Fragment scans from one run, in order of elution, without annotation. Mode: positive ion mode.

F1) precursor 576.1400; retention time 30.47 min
- >50%: 261.0756	262.0789
- 20-50%: 123.0442	141.0546	151.0389	279.0862	280.0490	280.0896	289.0542
- 5-20%: 139.0390	142.0579	217.0859	233.0808	234.0841	263.0811	317.0331	409.0594
- <5%: 124.0476	218.0892	228.0361	298.0593	300.0603	335.0435	437.0543	559.0899

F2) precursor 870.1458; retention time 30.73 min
- >50%: 347.9926
- 20-50%: 528.0505
- 5-20%: 204.0782	232.0733	276.0081	316.0029	329.9819	334.0132	348.9979	382.0498	408.0287	409.0362	410.0447	426.0397	436.0236	452.0189	454.0343	470.0296	556.0452	574.0555
- <5%: 231.0654	300.0078	304.0030	331.9975	424.0235

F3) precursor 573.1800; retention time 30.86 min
- >50%: 261.0756
- 20-50%: 141.0546	279.0861
- 5-20%: 123.0442	139.0390	233.0809	259.0601	275.0549	278.0783
- <5%: 217.0859

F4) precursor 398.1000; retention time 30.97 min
- >50%: 323.0915
- 20-50%: 287.0551	324.0949	351.0864	379.0814
- 5-20%: 109.0288	151.0391	231.0654	259.0602	260.0679	273.0395	288.0586	295.0967	341.1021	352.0898	369.0971	370.1005	380.0848	398.0955
- <5%: 219.0654	241.0496

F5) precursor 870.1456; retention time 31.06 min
- >50%: 347.9925
- 20-50%: 528.0500
- 5-20%: 204.0781	232.0731	276.0079	304.0027	316.0027	329.9819	334.0132	348.9983	382.0497	408.0281	409.0356	410.0442	424.0234	426.0393	452.0183	454.0343	470.0304	556.0449	574.0564
- <5%: 294.0180	300.0081	436.0231

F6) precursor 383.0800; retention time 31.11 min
- >50%: 355.0812	383.0760
- 20-50%: 355.1152
- 5-20%: 257.0444	259.0237	260.0316	261.0394	289.0343	337.1068	356.0847	365.0660	365.1013
- <5%: 179.0704	307.0446	337.0713

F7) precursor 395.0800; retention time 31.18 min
- >50%: 273.0757	367.0812	395.0761
- 20-50%: 349.0707	377.0656
- 5-20%: 208.0687	232.1049	321.0756	333.0757	339.0864	350.0782
- <5%: 195.0653	196.0686	207.0655	231.1017

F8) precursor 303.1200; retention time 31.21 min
- >50%: 179.0703	285.1120
- 20-50%: 151.0754
- 5-20%: 123.0443	225.0910	242.0936	243.0652	257.0807	257.1172	260.0916	270.0886	284.0611	286.1155
- <5%: 261.0950

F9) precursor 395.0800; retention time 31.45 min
- >50%: 273.0756	367.0811	395.0760
- 20-50%: 232.1049	349.0706	377.0654
- 5-20%: 231.1016	321.0756	333.0756	339.0861	350.0776

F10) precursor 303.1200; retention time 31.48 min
- >50%: 179.0703	285.1120
- 20-50%: 151.0754
- 5-20%: 225.0910	242.0936	257.0808	257.1171	260.0915	270.0886	286.1155
- <5%: 165.0548	243.0652

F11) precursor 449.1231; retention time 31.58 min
- >50%: 421.1277	431.0951	449.1227
- 20-50%: 432.0999
- 5-20%: 422.1311
- <5%: 151.0389	177.0546	271.0601	311.0910

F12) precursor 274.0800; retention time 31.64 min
- >50%: 229.0495
- 20-50%: 247.0601	274.0793
- 5-20%: 201.0547

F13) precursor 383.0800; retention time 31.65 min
- >50%: 355.0812	383.0762
- 20-50%: 259.0238
- 5-20%: 179.0704	245.0445	257.0444	260.0316	261.0394	356.0847

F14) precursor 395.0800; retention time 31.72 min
- >50%: 273.0757	395.0762
- 20-50%: 367.0812	377.0656
- 5-20%: 232.1049	333.0758	339.0865	349.0707
- <5%: 350.0779

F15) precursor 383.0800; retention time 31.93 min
- >50%: 259.0237	355.0811	383.0760
- 20-50%: 245.0445	260.0315
- 5-20%: 179.0703	205.0472	231.0288	243.0653	244.0730	245.0809	257.0444	259.0601	261.0393	355.1174	365.0654	365.1012
- <5%: 115.0756	260.0682	273.0756	299.0548	309.0757	337.0709	337.1071	347.0917	356.0846

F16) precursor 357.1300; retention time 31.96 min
- >50%: 179.0703
- 20-50%: 249.1848	329.1018
- 5-20%: 177.0911	273.0756	287.0913	297.0755	311.0913	316.0027	334.0132	339.0864
- <5%: 250.1882

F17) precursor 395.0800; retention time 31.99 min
- >50%: 273.0757	395.0762
- 20-50%: 367.0812	377.0656
- 5-20%: 209.1173	349.0706
- <5%: 333.0757

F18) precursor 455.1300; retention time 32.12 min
- >50%: 179.0703
- 20-50%: 151.0754	199.1329	437.1231
- 5-20%: 180.0736	256.1093	276.0585
- <5%: 200.1362	275.0549

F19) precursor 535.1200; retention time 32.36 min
- >50%: 273.0393
- 20-50%: 243.0652	275.0550	516.1010	517.1121
- 5-20%: 245.0445	259.0601	261.0762	365.0656	368.0892	378.0733	379.0809	383.0758	395.0758	396.0835	397.0917	410.0592	460.1108	461.1150	488.1059	489.1132	507.1285	535.1213
- <5%: 139.0390	215.0702	274.0432	299.0620	367.0815	411.0655

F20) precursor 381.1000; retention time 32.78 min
- >50%: 257.0443	381.0965
- 20-50%: 258.0522
- 5-20%: 207.0652	225.0756	243.0652	271.0235	299.0185	345.0605	345.0956	353.0655	363.0862
- <5%: 179.0704	217.0494	229.0498	242.0574	255.0650	257.0805	259.0600	273.0391	285.0756	289.0343	300.0219	325.0706	327.0861	335.0912	346.0634

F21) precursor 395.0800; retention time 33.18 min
- >50%: 395.0761
- 5-20%: 86.0607	273.0757	349.0709	367.0815	377.0658
- <5%: 151.0391	177.0547	179.0714	188.0707	229.0860	243.0651	245.0447	257.0447	257.0808	258.0526	260.0680	269.0444	271.0598	272.0677	273.0393	293.0806	301.0348	321.0760	331.9979	333.0756	339.0864	349.1049	350.0083	350.0782	353.1018	355.0137	366.0704	367.1159	373.0244	377.1016

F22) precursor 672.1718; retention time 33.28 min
- >50%: 259.0601	397.0917
- 5-20%: 231.0652	287.0549	323.0913	351.0862	369.0968	379.0813	398.0953	533.1078
- <5%: 109.0288	260.0640	275.0550	514.1217

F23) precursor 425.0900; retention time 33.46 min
- >50%: 407.0760
- 20-50%: 425.0867
- 5-20%: 59.0500	117.0913	213.1486	407.1111	408.0796

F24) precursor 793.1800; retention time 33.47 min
- >50%: 397.0917
- 20-50%: 287.0550	323.0913	351.0862	369.0968
- 5-20%: 109.0288	259.0601	260.0680	341.1020	379.0813	398.0953

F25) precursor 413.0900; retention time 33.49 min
- >50%: 397.0912
- 20-50%: 287.0547	323.0910	351.0859	369.0965
- 5-20%: 109.0287	259.0599	260.0677	341.1017	379.0808
- <5%: 337.0703

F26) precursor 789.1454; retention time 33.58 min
- >50%: 259.0601	531.0920	543.0922
- 20-50%: 789.1447
- 5-20%: 165.0549	179.0704	287.0550	378.0736	393.0948	397.0917	503.0977	515.0972	525.0806	532.0953	544.0956
- <5%: 379.0804	395.0768	409.0565	561.1033	771.1360

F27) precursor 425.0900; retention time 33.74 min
- >50%: 407.0757
- 20-50%: 213.1484
- 5-20%: 59.0499	214.1517	379.1172	407.1109	408.0792	425.0862
- <5%: 117.0912	151.0389	259.0962	287.0912

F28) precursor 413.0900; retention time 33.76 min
- >50%: 397.0910
- 20-50%: 287.0545	323.0908	351.0856	369.0962
- 5-20%: 109.0286	259.0597	260.0675	341.1014	379.0805
- <5%: 337.0700

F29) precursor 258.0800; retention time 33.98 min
- >50%: 231.0651
- 5-20%: 200.0705

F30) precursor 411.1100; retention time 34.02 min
- >50%: 245.0443
- 20-50%: 273.0392	383.1123	393.0966	411.1072
- 5-20%: 199.1328	244.0730	349.0705	365.0658	365.1014	375.0861	393.0606
- <5%: 243.0652	246.0515	347.0911	383.0767

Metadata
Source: Aspergillus nidulans
Mass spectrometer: Q Exactive
Preparation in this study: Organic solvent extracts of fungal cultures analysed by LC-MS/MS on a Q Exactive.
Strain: FGSC A4
Genotype: rpdA knockdown
Extract: organic solvent extract
Data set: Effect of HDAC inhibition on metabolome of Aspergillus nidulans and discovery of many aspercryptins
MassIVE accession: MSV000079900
